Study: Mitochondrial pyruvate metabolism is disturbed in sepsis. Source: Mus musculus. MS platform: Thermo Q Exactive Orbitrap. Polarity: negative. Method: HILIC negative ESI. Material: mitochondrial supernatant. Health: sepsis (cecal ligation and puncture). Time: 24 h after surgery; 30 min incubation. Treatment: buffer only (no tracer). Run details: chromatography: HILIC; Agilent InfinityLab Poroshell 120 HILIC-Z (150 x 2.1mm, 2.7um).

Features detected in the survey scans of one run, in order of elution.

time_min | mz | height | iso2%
32.29 | 147.030 | 3.1e5 | -
32.29 | 314.268 | 3.0e5 | -
32.30 | 539.370 | 1.1e6 | -
32.30 | 265.227 | 3.6e5 | -
32.33 | 393.347 | 3.1e6 | -
32.33 | 453.369 | 1.2e6 | -
32.33 | 464.331 | 3.4e5 | -
32.34 | 212.070 | 6.8e5 | -
32.35 | 75.009 | 1.7e6 | -
32.37 | 422.337 | 3.3e5 | -
32.37 | 147.030 | 3.2e5 | -
32.40 | 568.506 | 1.2e6 | -
32.40 | 99.009 | 5.9e5 | -
32.40 | 492.416 | 4.0e5 | -
32.40 | 447.442 | 4.0e5 | -
32.45 | 417.332 | 9.4e5 | -
32.45 | 212.070 | 5.7e5 | -
32.47 | 147.030 | 3.0e5 | -
32.48 | 470.440 | 3.4e5 | -
32.50 | 87.009 | 2.2e6 | -
32.50 | 75.009 | 1.5e6 | -
32.52 | 269.247 | 1.6e6 | -
32.52 | 469.437 | 1.1e6 | -
32.53 | 75.009 | 1.4e6 | -
32.54 | 299.269 | 1.2e6 | -
32.54 | 473.395 | 5.2e5 | -
32.55 | 457.400 | 1.1e7 | 4
32.55 | 443.384 | 1.0e6 | -
32.55 | 536.443 | 6.0e5 | -
32.56 | 325.320 | 1.0e6 | -
32.58 | 454.353 | 4.9e5 | -
32.59 | 130.944 | 8.9e6 | -
32.59 | 455.420 | 2.0e6 | -
32.59 | 75.009 | 1.5e6 | -
32.59 | 98.061 | 6.3e5 | -
32.59 | 99.009 | 5.7e5 | -
32.59 | 433.355 | 4.9e5 | -
32.60 | 535.467 | 3.5e5 | -
32.61 | 147.030 | 3.2e5 | -
32.63 | 329.198 | 1.0e6 | -
32.64 | 469.400 | 1.5e6 | -
32.64 | 456.424 | 6.6e5 | -
32.66 | 130.944 | 7.8e6 | -
32.66 | 353.315 | 5.2e6 | 2
32.67 | 463.327 | 1.4e6 | -
32.67 | 534.464 | 9.9e5 | -
32.67 | 441.332 | 3.0e5 | -
32.68 | 339.299 | 1.2e6 | -
32.68 | 99.009 | 5.5e5 | -
32.69 | 147.030 | 3.1e5 | -
32.70 | 130.944 | 8.8e6 | -
32.70 | 514.349 | 3.6e5 | -
32.71 | 487.374 | 1.2e6 | -
32.73 | 553.385 | 2.8e6 | -
32.73 | 383.326 | 5.8e5 | -
32.73 | 514.459 | 5.4e5 | -
32.73 | 609.321 | 3.4e5 | -
32.74 | 513.346 | 1.2e6 | -
32.74 | 323.305 | 9.1e5 | -
32.74 | 147.030 | 3.1e5 | -
32.76 | 341.315 | 9.7e5 | -
32.76 | 402.340 | 3.1e5 | -
32.76 | 482.432 | 3.1e5 | -
32.77 | 432.383 | 9.9e5 | -
32.77 | 394.331 | 6.9e5 | -
32.79 | 403.305 | 3.8e5 | -
32.82 | 130.944 | 8.3e6 | -
32.82 | 147.030 | 3.0e5 | -
32.86 | 554.389 | 8.9e5 | -
32.87 | 433.336 | 3.0e5 | -
32.88 | 515.343 | 3.9e5 | -
32.89 | 537.390 | 5.0e6 | -
32.89 | 335.268 | 1.4e6 | -
32.89 | 894.611 | 3.0e5 | -
32.90 | 867.592 | 3.9e5 | -
32.91 | 455.384 | 8.1e6 | -
32.92 | 395.363 | 7.1e6 | -
32.92 | 378.336 | 1.2e6 | -
32.93 | 130.944 | 7.9e6 | -
32.93 | 346.284 | 6.4e5 | -
32.93 | 870.610 | 6.2e5 | -
32.93 | 415.352 | 4.4e5 | -
32.93 | 336.272 | 3.1e5 | -
32.94 | 438.358 | 3.3e6 | -
32.94 | 445.353 | 1.4e6 | -
32.95 | 431.340 | 8.6e5 | -
32.98 | 130.944 | 8.4e6 | -
32.98 | 99.009 | 5.9e5 | -
33.02 | 457.363 | 7.9e5 | -
33.03 | 279.243 | 1.5e6 | -
33.03 | 313.077 | 3.2e5 | -
33.03 | 495.416 | 3.1e5 | -
33.04 | 568.506 | 7.3e5 | -
33.04 | 465.405 | 5.1e5 | -
33.04 | 446.356 | 3.4e5 | -
33.04 | 480.453 | 3.1e5 | -
33.04 | 469.364 | 7.8e5 | -
33.04 | 90.734 | 3.1e5 | -
33.05 | 484.411 | 3.5e5 | -
33.05 | 280.246 | 3.0e5 | -
33.07 | 345.281 | 3.6e6 | -
33.07 | 75.009 | 1.6e6 | -
33.07 | 424.389 | 1.2e6 | -
33.09 | 698.440 | 3.5e5 | -
33.11 | 469.437 | 2.0e6 | -
33.11 | 99.009 | 5.8e5 | -
33.12 | 527.406 | 3.9e5 | -
33.14 | 820.596 | 5.1e5 | -
33.14 | 507.371 | 4.3e5 | -
33.18 | 818.590 | 3.2e6 | -
33.18 | 802.558 | 4.4e5 | -
33.19 | 505.374 | 6.1e6 | -
33.19 | 526.458 | 1.1e6 | -
33.19 | 99.009 | 5.7e5 | -
33.20 | 492.405 | 9.0e5 | -
33.21 | 471.379 | 4.9e5 | -
33.24 | 411.358 | 4.4e5 | -
33.25 | 523.411 | 3.6e5 | -
33.25 | 491.358 | 3.5e5 | -
33.26 | 506.378 | 1.7e6 | -
33.28 | 283.254 | 3.6e5 | -
33.30 | 75.009 | 1.5e6 | -
33.30 | 516.405 | 3.1e5 | -
33.30 | 742.538 | 7.1e5 | -
33.31 | 130.944 | 8.2e6 | -
33.31 | 892.603 | 1.6e6 | -
33.31 | 346.284 | 6.5e5 | -
33.32 | 697.438 | 6.7e5 | -
33.32 | 615.539 | 6.4e5 | -
33.32 | 466.437 | 6.2e5 | -
33.32 | 486.390 | 4.4e5 | -
33.32 | 567.536 | 3.1e5 | -
33.33 | 729.624 | 4.3e5 | -
33.34 | 147.030 | 3.3e5 | -
33.35 | 329.268 | 3.2e5 | -
33.36 | 429.369 | 2.0e6 | -
33.36 | 75.009 | 1.4e6 | -
33.37 | 629.554 | 3.7e5 | -
33.38 | 463.389 | 3.9e5 | -
33.39 | 309.289 | 5.5e5 | -
33.40 | 147.030 | 3.2e5 | -
33.41 | 99.009 | 5.8e5 | -
33.51 | 430.372 | 4.8e5 | -
33.53 | 369.347 | 6.2e5 | -
33.53 | 147.030 | 3.0e5 | -
33.55 | 214.070 | 3.9e6 | -
33.55 | 842.589 | 2.9e6 | -
33.56 | 845.608 | 3.4e6 | -
33.56 | 830.589 | 5.7e5 | -
33.57 | 529.478 | 9.2e5 | -
33.57 | 346.284 | 5.9e5 | -
33.57 | 408.394 | 4.1e5 | -
33.58 | 568.506 | 6.3e5 | -
33.64 | 346.284 | 6.2e5 | -
33.65 | 214.079 | 3.4e5 | -
33.66 | 509.432 | 7.9e5 | -
33.66 | 570.522 | 6.1e5 | -
33.68 | 212.070 | 6.6e5 | -
33.69 | 112.001 | 5.9e5 | -
33.70 | 564.475 | 6.9e5 | -
33.71 | 391.286 | 1.1e7 | -
33.71 | 528.474 | 2.9e6 | -
33.71 | 869.607 | 2.1e6 | -
33.71 | 846.610 | 9.0e5 | -
33.71 | 672.505 | 3.0e5 | -
33.72 | 843.592 | 1.5e6 | -
33.72 | 893.606 | 9.3e5 | -
33.72 | 147.030 | 3.6e5 | -
33.72 | 141.001 | 3.1e5 | -
33.73 | 844.604 | 6.5e6 | -
33.73 | 468.453 | 8.0e5 | -
33.74 | 868.604 | 3.9e6 | -
33.75 | 210.059 | 4.1e5 | -
33.78 | 75.009 | 1.5e6 | -
33.79 | 152.035 | 6.0e5 | -
33.81 | 452.385 | 7.3e5 | -
33.81 | 493.408 | 3.0e5 | -
33.83 | 75.009 | 1.4e6 | -
33.84 | 392.363 | 4.5e5 | -
33.85 | 212.070 | 6.7e5 | -
33.85 | 212.080 | 5.0e5 | -
33.86 | 492.405 | 7.1e5 | -
33.86 | 594.485 | 3.4e5 | -
33.93 | 578.490 | 1.2e6 | -
33.94 | 471.380 | 3.6e5 | -
33.98 | 85.029 | 6.8e5 | -
34.05 | 542.453 | 5.8e5 | -
34.07 | 408.347 | 4.2e5 | -
34.10 | 556.470 | 4.6e5 | -
34.12 | 141.017 | 1.0e7 | -
34.15 | 130.944 | 8.1e6 | -
34.15 | 123.012 | 9.9e5 | -
34.15 | 183.033 | 3.1e5 | -
34.20 | 129.019 | 5.8e5 | -
34.21 | 87.009 | 3.1e6 | -
34.22 | 212.081 | 3.8e5 | -
34.26 | 240.123 | 3.1e5 | -
34.26 | 263.006 | 3.0e5 | -
34.28 | 130.944 | 9.1e6 | -
34.28 | 158.118 | 5.0e6 | -
34.28 | 116.928 | 3.4e6 | -
34.28 | 202.108 | 8.1e5 | -
34.34 | 169.017 | 1.7e6 | -
34.34 | 236.970 | 1.2e6 | -
34.34 | 141.056 | 5.1e5 | -
34.34 | 130.087 | 3.4e5 | -
34.36 | 124.007 | 3.2e5 | -
34.39 | 116.928 | 4.5e6 | -
34.39 | 108.996 | 2.1e6 | -
34.39 | 117.056 | 1.0e6 | -
34.39 | 96.960 | 9.1e5 | -
34.39 | 145.014 | 3.7e5 | -
34.40 | 234.975 | 3.2e6 | -
34.40 | 174.113 | 5.7e5 | -
34.40 | 147.030 | 4.7e5 | -
34.40 | 159.066 | 2.9e5 | -
34.41 | 188.092 | 4.0e5 | -
34.44 | 318.227 | 5.8e5 | -
34.44 | 172.958 | 4.9e5 | -
34.45 | 94.981 | 8.4e5 | -
34.45 | 186.973 | 5.1e5 | -
34.45 | 176.983 | 4.3e5 | -
34.46 | 308.146 | 5.1e5 | -
34.47 | 302.232 | 5.8e5 | -
34.49 | 99.009 | 8.6e5 | -
34.49 | 171.027 | 4.6e5 | -
34.49 | 212.080 | 4.5e5 | -
34.50 | 116.928 | 4.9e6 | -
34.50 | 166.994 | 5.0e5 | -
34.51 | 113.022 | 4.2e6 | -
34.51 | 169.012 | 8.1e5 | -
34.51 | 204.970 | 6.2e5 | -
34.51 | 183.027 | 6.0e5 | -
34.51 | 218.986 | 4.2e5 | -
34.52 | 181.009 | 2.7e6 | -
34.52 | 185.043 | 1.1e6 | -
34.53 | 99.006 | 1.4e6 | -
34.53 | 157.012 | 6.4e5 | -
34.53 | 147.030 | 4.4e5 | -
34.53 | 240.121 | 3.8e5 | -
34.53 | 212.069 | 3.8e5 | -
34.55 | 235.017 | 8.5e5 | -
34.55 | 275.009 | 3.5e5 | -
34.55 | 249.032 | 3.0e5 | -
34.56 | 127.001 | 1.1e7 | -
34.56 | 317.019 | 7.9e5 | -
34.56 | 288.988 | 4.4e5 | -
34.56 | 221.001 | 4.3e5 | -
34.57 | 251.050 | 1.3e6 | -
34.57 | 246.980 | 8.8e5 | -
34.57 | 267.045 | 3.9e5 | -
34.58 | 130.944 | 8.5e6 | -
34.58 | 169.048 | 3.6e6 | -
34.58 | 248.996 | 1.2e6 | -
34.58 | 116.972 | 8.3e5 | -
34.58 | 195.025 | 3.0e5 | -
34.59 | 303.003 | 1.5e6 | -
34.59 | 155.033 | 5.1e5 | -
34.59 | 291.042 | 3.4e5 | -
34.59 | 328.983 | 3.2e5 | -
34.59 | 373.045 | 3.2e5 | -
34.59 | 501.018 | 3.0e5 | -
34.60 | 127.001 | 1.1e7 | -
34.60 | 277.027 | 1.6e6 | -
34.60 | 330.998 | 1.5e6 | -
34.60 | 443.012 | 4.3e5 | -
34.60 | 276.990 | 4.3e5 | -
34.61 | 263.011 | 5.7e6 | -
34.61 | 209.004 | 2.7e6 | 14
34.61 | 143.991 | 4.7e5 | -
34.62 | 345.013 | 5.5e6 | -
34.62 | 427.017 | 2.2e6 | -
34.62 | 413.001 | 6.5e5 | -
34.62 | 385.006 | 5.9e5 | -
34.62 | 359.029 | 5.7e5 | -
34.62 | 403.020 | 4.7e5 | -
34.62 | 583.022 | 3.6e5 | -
34.63 | 485.023 | 1.1e6 | -
34.63 | 333.052 | 9.8e5 | -
34.63 | 509.022 | 7.6e5 | -
34.63 | 471.008 | 3.0e5 | -
34.63 | 358.993 | 3.7e5 | -
34.65 | 291.006 | 4.3e6 | -
34.65 | 224.023 | 1.7e6 | -
34.65 | 567.027 | 8.2e5 | -
34.65 | 415.056 | 6.6e5 | -
34.65 | 731.032 | 3.3e5 | -
34.66 | 373.009 | 3.0e6 | -
34.66 | 306.025 | 2.4e6 | -
34.66 | 497.060 | 4.0e5 | -
34.66 | 128.005 | 4.0e5 | -
34.67 | 551.032 | 2.3e6 | -
34.67 | 649.030 | 5.6e5 | -
34.68 | 87.045 | 1.1e7 | -
34.68 | 469.028 | 6.3e6 | 3
34.68 | 455.012 | 1.3e6 | -
34.68 | 633.035 | 1.2e6 | -
34.68 | 537.016 | 7.6e5 | -
34.68 | 715.037 | 5.6e5 | -
34.69 | 127.001 | 1.0e7 | -
34.69 | 127.996 | 8.2e5 | -
34.69 | 619.019 | 4.3e5 | -
34.69 | 225.024 | 3.6e5 | -
34.70 | 143.021 | 1.3e6 | -
34.70 | 212.070 | 4.0e5 | -
34.70 | 552.035 | 3.9e5 | -
34.70 | 113.993 | 3.7e5 | -
34.76 | 141.020 | 1.0e6 | -
34.80 | 127.001 | 9.2e6 | -
34.86 | 402.999 | 4.0e5 | -
34.88 | 238.993 | 2.9e5 | -
34.88 | 299.004 | 1.2e6 | -
34.88 | 320.995 | 6.0e5 | -
34.90 | 87.045 | 9.2e6 | -
34.90 | 480.984 | 3.1e5 | -
34.93 | 87.045 | 9.3e6 | -
34.93 | 299.004 | 1.7e6 | -
34.96 | 130.944 | 7.8e6 | -
34.96 | 447.033 | 7.8e5 | -
34.96 | 460.072 | 4.5e5 | -
34.97 | 87.045 | 8.9e6 | -
34.97 | 283.027 | 5.5e6 | -
34.97 | 365.030 | 1.8e6 | -
34.97 | 462.088 | 1.3e6 | -
34.97 | 285.025 | 7.1e5 | -
34.97 | 463.011 | 3.7e5 | -
34.97 | 351.014 | 3.5e5 | -
34.98 | 174.002 | 5.1e5 | -
34.99 | 202.026 | 2.5e6 | -
34.99 | 156.991 | 2.2e6 | -
34.99 | 173.104 | 4.0e5 | -
35.00 | 284.028 | 5.3e5 | 16
35.00 | 212.069 | 2.9e5 | -
35.05 | 187.009 | 1.4e6 | -
35.05 | 269.012 | 7.3e5 | -
35.05 | 441.017 | 3.0e5 | -
35.06 | 343.035 | 4.0e5 | -
35.07 | 141.020 | 4.1e5 | -
35.08 | 481.982 | 4.2e5 | -
35.08 | 284.031 | 3.2e5 | -
35.09 | 87.045 | 8.8e6 | -
35.09 | 236.991 | 3.4e5 | -
35.11 | 399.978 | 6.7e5 | -
35.11 | 359.012 | 6.7e5 | -
35.12 | 299.004 | 4.6e6 | -
35.12 | 381.007 | 1.1e6 | -
35.12 | 189.008 | 8.3e5 | -
35.12 | 173.104 | 4.4e5 | -
35.16 | 398.980 | 5.8e5 | -
35.16 | 141.020 | 3.2e5 | -
35.17 | 189.979 | 1.2e6 | -
35.18 | 374.990 | 9.1e5 | -
35.18 | 376.986 | 4.6e5 | -
35.18 | 335.973 | 3.7e5 | -
35.18 | 456.994 | 2.9e5 | -
35.19 | 377.983 | 3.6e5 | -
35.21 | 235.998 | 1.7e6 | -
35.21 | 284.989 | 4.9e5 | -
35.23 | 220.995 | 7.3e5 | -
35.24 | 345.995 | 3.1e5 | -
35.26 | 263.993 | 4.7e6 | -
35.26 | 221.983 | 3.2e6 | -
35.26 | 231.978 | 9.9e5 | 27
35.26 | 235.962 | 3.7e5 | -
35.26 | 204.954 | 3.0e5 | -
35.26 | 261.997 | 3.0e5 | -
35.28 | 303.985 | 3.5e5 | -
35.29 | 314.977 | 1.1e6 | -
35.29 | 390.963 | 5.0e5 | -
35.30 | 116.928 | 4.0e6 | -
35.30 | 249.977 | 3.3e6 | -
35.30 | 202.987 | 2.1e6 | -
35.30 | 230.979 | 8.5e5 | -
35.31 | 189.957 | 3.0e5 | -
35.32 | 392.963 | 9.4e5 | -
35.32 | 475.965 | 3.7e5 | -
35.32 | 394.959 | 3.5e5 | -
35.33 | 158.939 | 5.4e6 | -
35.33 | 207.967 | 1.9e6 | -
35.33 | 291.987 | 9.9e5 | -
35.33 | 218.959 | 6.2e5 | -
35.33 | 474.967 | 3.2e5 | -
35.34 | 233.978 | 8.5e5 | -
35.34 | 201.957 | 5.0e5 | -
35.34 | 268.941 | 4.3e5 | -
35.34 | 264.996 | 3.4e5 | -
35.35 | 393.961 | 1.3e6 | -
35.35 | 103.920 | 3.1e5 | -
35.43 | 115.921 | 1.1e7 | -
35.48 | 158.939 | 4.6e6 | -
35.70 | 113.024 | 1.6e6 | -
35.79 | 130.944 | 6.5e6 | -
35.83 | 116.928 | 5.8e6 | -
35.83 | 113.024 | 1.6e6 | -
35.90 | 130.944 | 6.6e6 | -
35.91 | 116.928 | 6.1e6 | -
35.91 | 119.035 | 1.5e6 | -
35.91 | 113.024 | 1.5e6 | -
36.03 | 116.928 | 6.1e6 | -
36.03 | 130.944 | 6.1e6 | -
